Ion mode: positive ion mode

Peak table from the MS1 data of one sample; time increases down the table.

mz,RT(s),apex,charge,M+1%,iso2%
648.080,221,4.8e1,-,-,-
186.982,223,6.9e1,-,-,-
112.016,223,3.8e1,-,-,-
507.993,224,4.8e1,-,-,-
383.842,224,3.6e1,-,-,-
423.118,225,4.8e1,-,-,-
480.002,225,3.5e1,-,-,-
145.955,226,1.3e2,-,-,-
147.937,226,7.0e1,-,-,-
386.120,226,3.5e1,-,-,-
207.065,226,1.3e2,-,-,-
490.276,228,4.4e1,-,-,-
469.157,229,1.4e2,-,-,-
308.112,229,1.3e2,1,19,-
263.542,229,6.7e1,-,-,-
178.993,229,3.7e1,-,-,-
233.085,229,1.1e2,-,-,-
328.031,230,9.2e1,-,-,-
452.032,231,9.6e1,1,44,14
336.012,231,8.1e1,-,-,-
455.041,231,6.3e1,-,-,-
380.105,231,5.6e1,-,-,-
186.079,231,4.8e1,-,-,-
431.109,232,1.2e2,-,-,-
382.098,232,1.1e2,-,-,-
558.192,232,8.5e1,-,-,-
219.056,232,7.8e1,-,-,-
712.079,232,6.2e1,-,-,-
239.068,232,6.0e1,-,-,-
383.112,232,4.6e1,-,-,-
508.991,232,4.1e1,-,-,-
269.060,232,9.1e1,-,-,-
253.064,232,3.9e1,-,-,-
176.073,232,3.6e1,-,-,-
559.062,232,3.5e1,-,-,-
207.063,234,1.2e2,-,-,-
225.073,234,4.1e1,-,-,-
223.058,234,3.9e1,-,-,-
741.239,234,4.5e1,-,-,-
509.078,234,3.7e1,-,-,-
